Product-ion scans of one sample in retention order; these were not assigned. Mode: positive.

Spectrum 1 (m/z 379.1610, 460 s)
211.114:100 212.115:18 339.203:13 212.125:9 236.081:9 280.142:8 151.083:8 298.129:8 96.092:7 238.140:7

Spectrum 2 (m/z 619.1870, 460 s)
413.123:100 355.088:22 207.066:17 414.126:16 355.075:10 540.445:6 171.069:5 149.022:3 297.040:3

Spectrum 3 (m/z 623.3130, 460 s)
589.824:100 614.327:57 212.089:49 154.135:48 161.068:48 271.172:42 213.084:36 474.298:34 525.305:34 403.199:33

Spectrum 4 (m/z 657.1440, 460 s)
245.039:100 581.093:96 451.079:89 582.103:87 245.014:65 581.110:59 135.086:54 622.279:53 586.277:48 433.190:47

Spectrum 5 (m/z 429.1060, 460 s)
281.124:100 281.111:93 247.060:47 184.138:35 184.131:18 282.121:17 189.015:16 206.118:14 265.119:12 292.968:11

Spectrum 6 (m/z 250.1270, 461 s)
235.142:100 235.131:85 222.131:70 131.089:57 163.112:37 177.086:37 220.118:32 91.054:31 77.042:29 235.119:24

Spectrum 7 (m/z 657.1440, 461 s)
657.154:100 581.104:10 563.761:8 582.122:6 171.073:4 291.120:4 566.681:4 245.019:4 559.145:3 295.171:3

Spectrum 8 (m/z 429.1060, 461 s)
281.120:100 247.057:31 282.126:27 149.025:13 184.135:11 383.163:9 402.329:9 206.115:8 335.245:7 301.079:7

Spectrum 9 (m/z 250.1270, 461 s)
235.139:100 163.122:44 234.124:43 163.113:41 163.069:36 105.077:33 149.911:30 235.115:30 121.102:30 135.116:26

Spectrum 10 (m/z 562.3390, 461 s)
103.037:100 219.139:93 133.087:93 471.260:91 457.242:87 147.068:83 175.096:77 263.168:74 443.244:54 471.275:54

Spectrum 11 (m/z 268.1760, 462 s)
250.161:100 149.025:85 121.029:39 107.083:33 107.089:32 211.132:25 129.074:24 238.279:24 251.174:22 210.133:21

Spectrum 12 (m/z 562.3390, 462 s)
219.131:100 457.252:76 235.121:61 103.040:57 175.114:39 411.242:37 263.166:35 471.277:34 133.085:32 131.076:29

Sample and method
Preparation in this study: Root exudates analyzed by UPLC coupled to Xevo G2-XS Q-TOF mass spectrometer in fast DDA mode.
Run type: pooled QC
Study: CoverCrop RootExudates LCMS/MS DDA
